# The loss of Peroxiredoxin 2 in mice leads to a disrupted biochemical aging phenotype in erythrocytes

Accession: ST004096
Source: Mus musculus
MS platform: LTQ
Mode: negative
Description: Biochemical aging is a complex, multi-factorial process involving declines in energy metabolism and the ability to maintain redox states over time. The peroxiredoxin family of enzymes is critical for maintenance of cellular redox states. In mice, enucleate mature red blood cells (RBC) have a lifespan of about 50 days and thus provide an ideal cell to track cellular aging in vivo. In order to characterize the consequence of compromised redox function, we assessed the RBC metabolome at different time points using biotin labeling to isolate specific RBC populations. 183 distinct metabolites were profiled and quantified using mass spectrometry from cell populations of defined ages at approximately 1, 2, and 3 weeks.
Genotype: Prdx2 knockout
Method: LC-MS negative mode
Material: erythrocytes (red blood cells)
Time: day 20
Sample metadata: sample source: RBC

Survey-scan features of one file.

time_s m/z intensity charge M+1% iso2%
332 830.5 2.0e4 - - -
333 302.5 4.2e5 1 18 4
333 301.5 1.0e5 - - -
333 106.4 8.3e4 - - -
333 300.5 2.4e4 - - -
333 874.6 4.6e4 - - -
333 660.7 1.8e4 - - -
333 445.4 1.4e5 - - -
333 248.2 9.4e4 1 23 -
333 846.2 3.2e4 - - -
333 372.4 1.9e4 - - -
334 559.5 4.7e4 - - -
334 406.5 2.1e4 - - -
334 205.2 4.6e5 1 15 3
334 858.0 5.2e4 1 64 -
334 860.1 5.1e4 - - -
334 395.5 4.2e4 - - -
334 524.2 3.4e4 - - -
334 339.3 3.0e4 - - -
334 166.2 2.5e4 - - -
334 718.5 2.0e4 - - -
334 868.1 1.7e4 - - -
335 500.3 7.1e4 1 41 -
335 295.3 2.1e4 - - -
335 844.2 2.1e4 - - -
335 398.8 1.8e4 - - -
335 373.2 1.6e4 - - -
335 648.7 3.3e4 - - -
335 314.5 2.8e4 - - -
335 407.4 1.7e4 - - -
335 517.5 4.9e4 - - -
335 476.4 2.3e4 - - -
335 805.1 2.3e4 - - -
336 845.4 2.6e4 - - -
336 847.3 2.5e4 - - -
336 883.9 2.2e4 - - -
336 791.5 1.7e4 - - -
336 861.1 4.0e4 1 36 -
336 394.3 2.7e4 - - -
336 311.3 5.5e4 - - -
336 838.5 2.7e4 - - -
336 854.2 1.9e4 - - -
336 442.7 1.8e4 - - -
336 652.4 1.8e4 - - -
336 189.3 1.7e4 - - -
336 531.9 1.6e4 - - -
337 660.1 5.2e4 - - -
337 664.3 5.0e4 1 37 -
337 661.1 4.3e4 - - -
337 883.5 3.4e4 - - -
337 412.3 2.8e4 - - -
337 379.2 2.6e4 - - -
337 380.2 2.4e4 - - -
337 430.6 2.3e4 - - -
337 573.4 1.9e4 - - -
337 763.8 1.9e4 - - -
337 830.5 1.8e4 - - -
337 301.2 1.7e4 - - -
337 318.6 2.8e7 1 20 3
337 317.8 8.4e6 - - -
337 637.5 5.7e6 1 29 8
337 636.5 2.9e6 - - -
337 364.3 1.1e6 1 20 3
337 635.7 1.1e6 - - -
337 316.8 1.0e6 - - -
337 363.4 3.6e5 - - -
337 634.4 1.2e5 - - -
337 633.8 5.2e4 - - -
337 378.4 4.1e4 - - -
337 764.6 4.0e4 - - -
337 416.3 3.8e4 - - -
337 659.1 3.5e4 - - -
337 409.2 1.9e4 - - -
337 786.4 1.9e4 - - -
337 155.1 1.8e4 - - -
337 326.1 1.7e4 - - -
337 853.6 1.7e4 - - -
337 438.4 1.7e4 - - -
337 441.7 1.7e4 - - -
338 315.7 1.1e5 - - -
338 500.4 6.9e4 - - -
338 402.4 3.8e4 - - -
338 650.3 3.0e4 - - -
338 197.1 1.7e4 - - -
338 431.3 1.7e4 - - -
338 314.6 2.0e4 - - -
338 299.3 2.0e4 - - -
338 663.1 1.9e4 - - -
338 724.6 1.6e4 - - -
339 819.1 2.9e4 - - -
339 417.4 2.8e4 1 25 -
339 791.5 2.2e4 - - -
339 848.3 1.9e4 - - -
339 343.3 1.8e4 - - -
339 885.0 1.8e4 - - -
339 406.4 1.8e4 - - -
339 602.2 2.1e5 1 32 -
339 884.4 2.0e4 - - -
339 842.1 1.7e4 - - -
339 283.3 7.0e6 1 21 2
339 566.9 4.2e5 - - -
339 329.0 1.9e5 1 24 -
339 601.8 5.9e4 - - -
339 328.3 3.8e4 - - -
339 717.6 2.9e4 - - -
339 887.1 2.7e4 1 65 -
339 392.8 1.9e4 - - -
340 404.4 3.2e4 - - -
340 784.5 3.2e4 1 43 -
340 790.6 2.4e4 - - -
340 887.4 2.0e4 1 86 -
340 660.7 1.7e4 - - -
340 883.1 1.6e4 - - -
341 831.6 9.5e4 - - -
341 886.3 1.9e4 - - -
341 349.3 1.7e4 1 25 -
341 309.3 2.0e4 - - -
342 496.7 8.0e4 1 26 5
342 835.4 6.4e4 - - -
342 453.3 4.3e4 1 31 10
342 514.5 3.5e4 1 32 -
342 528.5 2.6e4 - - -
342 469.2 1.7e4 1 32 -
342 804.7 2.5e4 - - -
343 219.3 1.5e5 1 19 5
343 423.3 2.3e4 1 46 -
344 834.5 1.2e5 - - -
344 106.3 4.7e4 - - -
344 478.4 3.5e4 - - -
344 355.0 3.4e4 - - -
344 334.6 3.3e4 1 21 -
344 333.4 3.2e4 - - -
344 347.4 2.7e4 - - -
344 872.9 2.1e4 - - -
345 528.3 2.3e4 1 43 -
345 163.2 3.6e4 - - -
345 293.3 3.5e4 - - -
345 447.5 2.8e4 - - -
345 791.6 1.8e4 - - -
346 862.2 1.9e4 - - -
346 179.1 1.9e4 - - -
346 661.8 1.8e4 - - -
346 185.1 3.5e4 - - -
346 245.2 3.8e4 1 22 12
346 297.3 3.8e4 - - -
346 282.4 2.6e4 - - -
346 857.8 2.3e4 - - -
346 763.4 1.7e4 1 45 -
346 868.0 1.6e4 - - -
347 331.3 1.9e5 - - -
347 627.3 1.6e4 - - -
347 762.9 2.3e4 - - -
347 680.7 1.7e4 - - -
348 831.0 2.9e4 - - -
348 478.3 3.8e4 1 38 15
348 398.8 1.6e4 - - -
349 124.1 5.9e4 - - -
349 710.9 3.8e4 - - -
349 332.4 4.9e4 - - -
349 406.5 2.6e4 - - -
350 594.0 2.1e4 1 59 21
351 106.5 8.0e4 - - -
351 833.7 1.5e5 - - -
352 350.6 7.2e4 1 24 -
352 349.6 1.8e4 - - -
352 459.5 2.1e4 - - -
352 761.6 1.9e4 1 64 -
352 645.7 1.6e4 - - -
353 143.1 2.7e4 - - -
354 810.4 2.6e5 1 42 16
354 718.6 1.8e4 - - -
355 311.4 1.2e5 1 19 -
355 819.5 2.5e4 - - -
355 839.5 2.2e4 - - -
355 250.3 1.6e4 - - -
356 403.4 7.9e4 - - -
356 475.5 3.1e4 1 42 -
356 859.1 2.5e4 - - -
356 838.4 1.9e4 - - -
357 559.5 6.0e4 - - -
357 873.0 2.2e4 - - -
357 831.0 2.8e4 - - -
357 137.1 2.0e4 - - -
358 820.2 7.2e4 - - -
359 345.4 2.9e5 1 30 -
359 517.5 5.4e4 - - -
359 789.5 3.4e4 - - -
359 172.3 2.8e4 - - -
359 175.1 2.0e4 - - -
360 165.1 8.0e4 - - -
360 648.7 4.3e4 - - -
360 171.2 2.5e4 - - -
360 339.4 2.3e4 - - -
360 480.4 1.0e5 1 37 5
360 858.1 2.4e4 - - -
360 555.5 2.3e4 - - -
360 367.5 2.0e4 - - -
361 885.6 1.1e5 1 74 -
361 541.7 2.3e4 1 51 -
361 861.4 2.0e4 - - -
